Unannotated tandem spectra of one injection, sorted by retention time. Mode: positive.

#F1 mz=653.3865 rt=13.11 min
m/z (Th)	Relative
653.3858	999
651.3340	45
101.0704	36
149.1325	36
265.2802	31
423.1244	31
170.9838	30
184.0757	29
404.1894	28
113.0737	28

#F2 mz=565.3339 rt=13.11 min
m/z (Th)	Relative
565.3343	999
282.2813	208
310.3106	100
563.3444	81
115.9624	51
479.8197	49
311.3120	46
166.9939	43
349.1743	38
504.3578	38

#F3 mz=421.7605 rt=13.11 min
m/z (Th)	Relative
337.1650	999
124.9981	928
184.0716	922
239.0580	922
189.0027	775
86.0960	581
267.0635	474
339.1671	372
163.0128	352
227.0373	331

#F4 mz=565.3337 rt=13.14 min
m/z (Th)	Relative
565.3348	999
282.2776	136
310.3137	87
327.3339	43
283.2852	36
478.2871	36
194.0919	29
504.3771	26
355.1738	25
155.0340	25

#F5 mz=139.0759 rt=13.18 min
m/z (Th)	Relative
139.0770	999
116.9711	115
97.9552	55
115.9651	53
97.0655	52
114.9547	52
100.9569	50
79.0209	42
137.0602	39
129.9415	36

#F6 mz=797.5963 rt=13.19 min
m/z (Th)	Relative
184.0735	999
794.6068	105
797.6055	73
185.0773	65
795.6047	54
124.9995	41
793.5960	27
86.0963	23
166.0634	15

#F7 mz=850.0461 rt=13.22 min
m/z (Th)	Relative
184.0736	999
807.9948	234
124.9982	92
675.9865	87
185.0756	85
808.9945	68
371.1024	48
850.0501	46
228.9102	42
319.9279	38

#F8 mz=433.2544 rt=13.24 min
m/z (Th)	Relative
433.2570	999
363.1596	118
184.0758	109
215.9143	109
238.0739	105
115.0723	93
431.3474	93
275.1692	87
253.1426	85
167.0361	83

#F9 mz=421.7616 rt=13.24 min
m/z (Th)	Relative
339.1613	999
184.0741	980
338.1706	960
170.9961	932
199.0021	634
337.1713	624
86.0962	605
363.1833	577
181.0950	567
211.0280	567

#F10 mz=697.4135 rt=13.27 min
m/z (Th)	Relative
697.4134	999
363.1743	113
475.3010	98
339.2911	49
223.0641	45
307.1123	45
227.0838	43
279.2382	38
364.1738	38
476.2928	32

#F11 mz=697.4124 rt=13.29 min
m/z (Th)	Relative
697.4141	999
475.2955	55
155.0322	42
157.1078	42
163.0763	40
695.4172	40
299.1124	38
95.0915	37
122.0656	36
659.1295	35

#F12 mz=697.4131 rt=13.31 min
m/z (Th)	Relative
697.4135	999
184.0733	75
190.9073	38
125.0040	32
191.1077	32
229.1094	32
160.0099	31
246.0734	29
369.3646	29
163.0721	27

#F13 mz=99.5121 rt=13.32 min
m/z (Th)	Relative
97.0096	999
88.0043	590
89.0029	318
98.0039	280
78.9990	106
93.0024	95
79.9976	47
94.9410	43
90.0017	28

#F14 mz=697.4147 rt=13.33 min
m/z (Th)	Relative
697.4147	999
359.1646	49
271.1449	39
183.0618	28
306.2868	24
165.1705	24
315.1773	24
287.1416	23
400.2089	23
132.9947	22

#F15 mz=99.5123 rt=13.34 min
m/z (Th)	Relative
88.0031	999
97.0096	968
78.9995	380
98.0045	181
79.9985	125

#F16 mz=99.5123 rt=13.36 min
m/z (Th)	Relative
97.0099	999
88.0039	336
89.0027	230
98.0071	154
78.9978	137
79.9962	95
83.0442	39

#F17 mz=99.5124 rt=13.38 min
m/z (Th)	Relative
97.0104	999
88.0044	708
98.0082	108
83.9961	92
79.9951	28

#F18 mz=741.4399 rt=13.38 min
m/z (Th)	Relative
184.0735	999
741.4329	527
86.0971	35
123.0803	33
299.0800	32
185.0741	31
277.0570	24
355.0674	24
197.0828	23
223.0655	22

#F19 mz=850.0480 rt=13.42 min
m/z (Th)	Relative
184.0741	999
807.9977	638
808.9958	165
185.0751	105
850.0435	101
563.9667	94
299.0618	68
248.9194	62
244.9263	58
502.3327	56

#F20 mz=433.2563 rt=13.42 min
m/z (Th)	Relative
433.2567	999
431.2079	197
321.1419	174
277.1384	152
101.0466	143
339.1491	143
431.1699	143
182.0472	130
184.0735	130
199.9399	117

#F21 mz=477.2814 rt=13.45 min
m/z (Th)	Relative
477.2815	999
251.0443	98
95.0844	89
475.2692	70
419.2266	56
203.0658	54
255.1227	48
160.0347	47
307.1070	44
151.1516	41

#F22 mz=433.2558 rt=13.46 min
m/z (Th)	Relative
433.2605	999
235.0970	116
211.0950	110
418.2521	110
184.0661	108
186.0792	108
110.9723	105
357.2038	105
125.1330	102
209.1313	102

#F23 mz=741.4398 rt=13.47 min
m/z (Th)	Relative
184.0734	999
741.4430	442
124.9984	110
86.0983	52
185.0782	35
166.0614	32
282.2825	24
737.4978	23
337.1996	21
240.0942	20

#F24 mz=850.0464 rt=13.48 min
m/z (Th)	Relative
184.0734	999
808.0042	667
371.0995	165
850.0547	152
267.0009	138
809.0027	135
445.1172	123
285.0034	122
86.0984	114
299.0587	110

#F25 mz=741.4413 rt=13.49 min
m/z (Th)	Relative
184.0725	999
741.4381	375
125.0001	132
185.0784	44
605.5399	26
739.3845	26
359.0317	25
166.0613	22
403.1993	21
239.0880	21

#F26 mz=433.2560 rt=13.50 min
m/z (Th)	Relative
433.2558	999
419.1551	101
161.0071	97
245.0965	97
389.7907	78
380.2237	72
431.3967	58
430.3630	57
170.9910	55
178.9942	55

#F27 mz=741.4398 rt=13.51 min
m/z (Th)	Relative
184.0730	999
741.4391	458
86.0971	62
125.0000	52
248.9902	47
185.0795	44
503.1078	25
299.0685	22
739.4209	22
695.4267	21

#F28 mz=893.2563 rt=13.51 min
m/z (Th)	Relative
355.0697	999
299.0630	693
371.1006	569
356.0705	551
359.0302	483
357.0658	405
266.9969	382
225.0439	351
285.0129	336
445.1245	316

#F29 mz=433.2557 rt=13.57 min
m/z (Th)	Relative
433.2557	999
321.1280	114
97.0672	106
430.3746	104
398.2350	97
169.0126	81
249.1504	81
126.0630	78
431.3707	76
167.0681	74

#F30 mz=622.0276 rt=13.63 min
m/z (Th)	Relative
622.0310	999
540.0054	175
287.9459	125
227.9272	117
619.4008	102
267.9400	75
288.9342	70
309.9560	69
206.9633	67
248.9817	67

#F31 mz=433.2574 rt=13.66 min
m/z (Th)	Relative
433.2536	999
155.0162	159
371.7131	139
151.0721	128
237.8347	113
158.9962	110
191.0012	103
295.1584	103
132.1018	100
375.1556	100

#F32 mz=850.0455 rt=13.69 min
m/z (Th)	Relative
184.0741	999
808.0004	852
185.0705	146
228.9164	132
86.0950	126
846.6152	123
809.0084	91
319.9248	86
248.9176	85
675.9913	82

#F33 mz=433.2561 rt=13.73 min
m/z (Th)	Relative
433.2555	999
115.0730	201
184.9882	196
123.0438	131
377.7750	112
416.7644	110
74.9899	96
190.9013	93
291.1434	93
199.0191	91

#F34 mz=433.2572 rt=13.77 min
m/z (Th)	Relative
433.2592	999
184.0739	291
251.0809	122
215.0256	112
221.1602	110
353.2322	110
226.0771	95
239.1221	95
260.1693	88
390.1450	86

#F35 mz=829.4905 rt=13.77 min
m/z (Th)	Relative
184.0734	999
829.4892	441
146.9826	138
181.0817	95
117.0898	68
287.1476	67
315.1451	65
509.2129	65
502.3259	58
587.5451	58

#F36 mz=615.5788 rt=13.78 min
m/z (Th)	Relative
615.5758	999
267.1209	85
525.1611	76
412.2636	73
135.1119	71
527.2854	70
612.3677	62
341.1454	61
546.2863	58
170.1229	56

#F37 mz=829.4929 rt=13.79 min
m/z (Th)	Relative
184.0732	999
829.4929	483
185.0760	114
124.9949	84
588.5480	79
211.0942	77
146.9818	67
359.1698	62
164.9894	61
407.1615	60

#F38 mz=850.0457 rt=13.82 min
m/z (Th)	Relative
184.0741	999
808.0076	731
675.9798	163
809.0114	128
86.0944	100
810.0184	91
534.2742	86
287.9610	66
655.9861	63
227.0544	62

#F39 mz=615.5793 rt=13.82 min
m/z (Th)	Relative
615.5841	999
613.3236	104
228.1016	90
115.9656	74
205.1068	71
580.2890	65
206.9754	59
612.3967	56
115.0740	54
82.9451	51

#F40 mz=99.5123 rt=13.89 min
m/z (Th)	Relative
97.0085	999
88.0048	965
89.0042	291
78.9995	217
98.0031	118
83.9961	104
84.9443	36

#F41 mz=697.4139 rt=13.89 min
m/z (Th)	Relative
697.4135	999
359.1621	52
190.9061	42
123.0431	35
232.0994	35
271.1567	33
651.3817	28
223.0911	27
283.0843	26
695.5038	26

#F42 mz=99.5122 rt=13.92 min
m/z (Th)	Relative
97.0094	999
88.0036	578
88.9997	155
93.0033	88
98.0030	63
87.0023	55
79.0005	54
80.0020	31
89.1160	24

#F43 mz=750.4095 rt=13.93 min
m/z (Th)	Relative
709.3788	999
710.3839	552
184.0735	542
711.3795	512
693.3452	225
712.3756	167
695.3522	117
124.9986	85
746.5805	79
331.1467	71

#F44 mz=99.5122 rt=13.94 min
m/z (Th)	Relative
97.0089	999
88.0044	336
98.0063	328
78.9991	223
84.9921	42
89.0012	29

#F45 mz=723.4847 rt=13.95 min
m/z (Th)	Relative
663.4498	999
495.2647	811
685.4392	693
664.4582	343
551.3342	342
496.2632	336
383.1393	323
184.0723	254
439.2051	239
608.3933	211

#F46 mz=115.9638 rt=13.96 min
m/z (Th)	Relative
115.9635	999
114.9522	64
116.1058	62
116.0382	58
115.0939	51

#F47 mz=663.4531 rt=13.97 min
m/z (Th)	Relative
663.4488	999
495.2672	650
327.0754	467
496.2693	461
383.1388	395
439.1988	362
607.3839	288
608.3986	275
551.3289	263
369.3575	167

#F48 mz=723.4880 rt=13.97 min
m/z (Th)	Relative
685.4388	999
495.2664	656
663.4557	539
551.3274	519
664.4666	427
327.0764	375
439.2022	333
383.1419	272
496.2658	243
607.3868	196

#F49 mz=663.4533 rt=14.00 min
m/z (Th)	Relative
663.4600	999
495.2708	912
439.2035	475
496.2657	453
607.3997	373
383.1406	348
327.0775	246
552.3301	215
551.3271	154
251.0452	117

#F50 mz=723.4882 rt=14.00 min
m/z (Th)	Relative
663.4557	999
685.4389	857
495.2671	686
551.3301	556
383.1385	487
439.2047	417
327.0812	390
607.3932	378
496.2708	326
686.4407	288

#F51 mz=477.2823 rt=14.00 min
m/z (Th)	Relative
477.2837	999
365.1566	84
293.1738	50
240.1152	41
176.9851	40
237.1177	39
475.3882	37
196.1110	36
140.9019	34
214.2559	34

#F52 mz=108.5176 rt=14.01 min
m/z (Th)	Relative
108.5177	999
107.0082	186
89.5314	130
100.5051	48

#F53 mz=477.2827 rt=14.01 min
m/z (Th)	Relative
477.2807	999
153.0569	65
251.0563	44
140.9043	42
156.9267	41
475.2661	38
298.9093	37
285.1352	35
363.2531	33
179.0706	32

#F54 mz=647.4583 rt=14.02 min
m/z (Th)	Relative
647.4542	999
264.2682	426
235.0544	187
282.2794	140
291.1151	133
347.1688	125
644.2986	100
630.6166	97
632.6442	87
147.1172	78

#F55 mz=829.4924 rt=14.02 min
m/z (Th)	Relative
184.0739	999
829.4868	440
185.0770	75
146.9798	60
124.9994	51
135.0791	47
827.5257	45
403.1974	43
170.0585	42
86.0954	41

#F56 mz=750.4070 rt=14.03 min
m/z (Th)	Relative
709.3814	999
711.3811	532
710.3833	397
184.0734	197
712.3846	166
693.3519	121
331.1469	68
694.3539	59
695.3474	46
746.5740	40

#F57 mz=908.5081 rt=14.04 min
m/z (Th)	Relative
305.9793	999
908.5013	210
104.1074	162
741.4316	121
906.4829	86
502.3357	85
299.0588	77
306.9780	76
303.9839	74
184.0740	71

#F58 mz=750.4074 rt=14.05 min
m/z (Th)	Relative
709.3810	999
710.3861	485
711.3828	467
184.0730	186
712.3896	169
693.3485	122
331.1440	53
219.0925	48
471.1459	48
713.3858	47

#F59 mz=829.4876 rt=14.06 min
m/z (Th)	Relative
184.0730	999
829.4918	434
124.9985	142
185.0752	111
827.6959	82
146.9870	64
571.3029	56
86.0080	47
355.0604	47
826.5474	46

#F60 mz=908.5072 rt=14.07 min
m/z (Th)	Relative
305.9805	999
908.5049	647
283.0263	133
184.0723	131
187.0134	80
537.9786	76
904.5012	71
905.7266	71
905.6519	68
578.2562	65

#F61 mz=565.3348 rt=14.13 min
m/z (Th)	Relative
565.3354	999
310.3128	261
282.2801	166
299.3096	58
283.2818	54
311.3099	53
281.2938	35
563.3675	26
165.1287	25
300.3057	24

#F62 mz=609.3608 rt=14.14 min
m/z (Th)	Relative
609.3584	999
227.0838	37
606.3990	31
271.1117	29
249.1858	28
323.1529	27
199.0919	26
324.2533	26
330.0664	26
425.0179	25

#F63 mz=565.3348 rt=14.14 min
m/z (Th)	Relative
565.3342	999
282.2772	153
310.3137	137
309.3252	67
283.2813	59
281.2905	46
299.3044	41
155.0340	28
494.3501	26
214.8879	25

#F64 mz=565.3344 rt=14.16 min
m/z (Th)	Relative
565.3356	999
282.2808	233
310.3100	165
311.3162	53
299.3070	41
316.1426	30
281.2967	29
327.3377	29
301.1677	25
453.1882	24

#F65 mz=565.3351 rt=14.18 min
m/z (Th)	Relative
565.3352	999
282.2822	162
310.3091	153
309.3256	67
283.2841	60
281.2978	54
155.0301	34
315.1393	30
481.1891	25
300.3159	23

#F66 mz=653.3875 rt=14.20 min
m/z (Th)	Relative
653.3887	999
264.2699	119
632.6307	73
633.6305	30
283.2858	28
651.4084	24
581.2979	22
615.6065	22
253.1025	21
634.6465	21

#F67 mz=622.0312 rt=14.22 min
m/z (Th)	Relative
622.0308	999
619.3994	221
604.6110	169
244.9219	122
540.0092	122
190.9006	121
228.9103	114
282.2851	113
236.2361	110
477.9977	103

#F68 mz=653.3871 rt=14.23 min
m/z (Th)	Relative
653.3876	999
632.6329	95
264.2694	82
633.6465	68
265.2726	32
282.2728	22
331.1324	21
351.2115	17
631.6214	17
115.9622	16

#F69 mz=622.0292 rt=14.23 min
m/z (Th)	Relative
622.0296	999
236.2363	196
619.3911	139
540.0138	107
197.0749	97
212.9182	96
264.2695	95
393.9705	83
605.6056	73
245.9269	71

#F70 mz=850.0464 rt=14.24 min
m/z (Th)	Relative
808.0024	999
184.0735	897
850.0500	170
847.6288	150
86.1011	146
317.9365	146
809.0106	141
808.0564	139
197.0804	111
111.0767	107

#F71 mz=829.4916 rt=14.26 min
m/z (Th)	Relative
184.0738	999
829.4895	354
125.0002	65
86.0978	49
167.1218	47
493.2346	43
126.0012	42
825.4269	39
186.0759	37
827.6729	37

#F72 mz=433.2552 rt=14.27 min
m/z (Th)	Relative
433.2594	999
184.0732	98
235.1337	90
431.1819	81
287.1367	76
211.0862	73
116.9942	70
265.2669	68
285.2221	68
304.0232	68

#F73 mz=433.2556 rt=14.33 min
m/z (Th)	Relative
433.2582	999
80.9483	131
431.3565	120
184.0716	116
155.0668	101
229.0392	97
115.9640	91
397.2489	84
158.0735	80
148.0781	78

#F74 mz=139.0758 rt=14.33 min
m/z (Th)	Relative
139.0770	999
80.9510	104
99.0831	81
116.9720	66

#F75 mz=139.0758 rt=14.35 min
m/z (Th)	Relative
139.0769	999
80.9497	283
116.9736	151
121.0877	124
121.0642	119
130.9532	108
97.9547	77
82.9451	69
85.0202	61
118.9644	34

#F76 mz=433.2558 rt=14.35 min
m/z (Th)	Relative
433.2565	999
184.0697	102
388.7852	82
169.0397	60
190.9016	60
81.0703	58
136.9634	54
196.9874	54
134.0315	52
412.3005	51

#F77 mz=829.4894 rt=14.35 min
m/z (Th)	Relative
184.0729	999
829.4937	281
185.0776	54
124.9971	52
86.0972	52
146.9791	51
825.6780	45
93.0690	39
627.5281	36
435.8470	30

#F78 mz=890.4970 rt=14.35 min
m/z (Th)	Relative
890.5056	999
86.0968	578
305.9811	522
184.0795	481
246.8970	361
628.5306	268
403.9398	254
887.4690	250
528.2098	227
417.0321	222

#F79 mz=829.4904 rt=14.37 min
m/z (Th)	Relative
184.0729	999
829.4987	210
124.9996	98
86.0955	44
185.0781	36
331.1761	22
651.5322	21
183.0639	21
826.6344	21
663.4359	20

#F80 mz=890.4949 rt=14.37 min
m/z (Th)	Relative
890.5044	999
184.0737	420
305.9744	400
627.5330	289
429.0745	232
285.0046	178
485.1608	178
845.5683	175
293.1333	168
124.9994	165

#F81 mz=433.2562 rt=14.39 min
m/z (Th)	Relative
433.2546	999
190.9097	153
123.0416	102
80.9471	100
373.2057	77
347.8066	72
137.0544	68
195.9587	66
95.0897	61
209.0811	61

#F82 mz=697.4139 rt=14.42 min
m/z (Th)	Relative
697.4145	999
651.4094	41
190.9002	40
463.2222	26
471.1327	24
133.9901	21
453.2281	21
573.5239	21
257.1318	20
139.0378	20

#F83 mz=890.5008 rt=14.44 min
m/z (Th)	Relative
890.5001	999
305.9811	516
184.0713	429
341.3110	205
286.0028	178
306.9793	178
835.6085	167
208.9117	159
125.0586	149
192.0730	149

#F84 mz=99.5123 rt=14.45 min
m/z (Th)	Relative
97.0100	999
88.0038	625
78.9998	323
83.9967	206
93.0022	80
89.0024	70
80.9367	41
84.0424	39
97.9957	37
86.8764	26

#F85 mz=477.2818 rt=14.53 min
m/z (Th)	Relative
477.2833	999
80.9469	105
475.2964	56
148.9355	55
82.9431	54
474.3159	46
286.1727	43
357.1534	43
441.8758	41
163.1472	40

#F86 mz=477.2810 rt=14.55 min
m/z (Th)	Relative
477.2818	999
237.1059	74
475.2606	70
475.3277	67
163.0791	55
179.0697	55
235.1425	55
80.9502	46
271.1127	46
196.8656	45

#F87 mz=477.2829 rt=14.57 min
m/z (Th)	Relative
477.2822	999
475.2107	56
345.1651	54
138.9079	49
279.1548	48
363.1667	45
251.1261	43
421.2265	43
74.9997	42
365.1669	42

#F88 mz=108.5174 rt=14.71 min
m/z (Th)	Relative
88.0042	999
97.0084	914
106.0158	535
98.0084	240
107.0108	100
78.9985	89
93.0007	87
88.0860	69
97.0816	45
95.9495	38

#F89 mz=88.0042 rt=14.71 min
m/z (Th)	Relative
88.0031	999
76.9322	210
75.9895	115
84.9963	95
83.9704	79

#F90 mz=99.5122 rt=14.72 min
m/z (Th)	Relative
97.0094	999
88.0041	662
98.0065	185
78.9988	156
89.0020	133
79.9967	38
83.9974	29
93.0024	24

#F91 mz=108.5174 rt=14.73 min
m/z (Th)	Relative
88.0042	999
106.0153	719
98.0121	699
78.9993	450
97.0092	403
83.9970	272
107.0167	211
87.0054	185
74.9977	132
75.9458	106

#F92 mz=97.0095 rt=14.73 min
m/z (Th)	Relative
97.0090	999
88.0048	604
80.9981	77
78.9960	51
86.0083	51
86.9390	43
85.0939	42
90.9468	34

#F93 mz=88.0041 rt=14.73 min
m/z (Th)	Relative
88.0046	999
79.9976	395
78.9988	322
76.9325	312
83.9967	244
77.9955	234

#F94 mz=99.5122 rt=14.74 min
m/z (Th)	Relative
97.0095	999
88.0042	668
98.0068	220
78.9991	183
89.0021	136
83.9966	40
79.9969	29
93.0026	23
84.9949	14

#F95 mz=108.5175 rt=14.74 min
m/z (Th)	Relative
97.0093	999
98.0136	930
96.0077	362
106.0148	347
88.0051	302
87.0036	203
79.0005	137
105.0130	121
93.0058	102
89.0106	99

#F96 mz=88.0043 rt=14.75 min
m/z (Th)	Relative
88.0034	999
86.0054	148
83.9996	145
76.0173	136
79.9222	131
78.9984	111
77.9980	99
79.9902	74
77.9384	65

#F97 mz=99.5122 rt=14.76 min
m/z (Th)	Relative
97.0096	999
88.0044	564
98.0068	238
78.9992	157
89.0014	98
87.0036	48
83.9965	22
93.0027	20
79.9962	18
96.0084	13

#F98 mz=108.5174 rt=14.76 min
m/z (Th)	Relative
87.0038	999
98.0134	491
96.0098	375
97.0095	201
106.0154	178
77.9981	160
88.0036	138
78.9990	95
86.0075	68
105.0163	59

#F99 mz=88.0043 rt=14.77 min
m/z (Th)	Relative
88.0046	999
77.9992	542
82.9985	414
84.9936	264

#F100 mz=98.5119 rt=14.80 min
m/z (Th)	Relative
87.0040	999
96.0087	593
88.0035	335
97.0093	316
77.9982	152
78.9988	64
82.9973	34
88.0288	33
83.9979	30
89.0024	26

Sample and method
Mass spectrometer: maXis 4G
Run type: blank
Dataset: Nobel twin study blood plasma
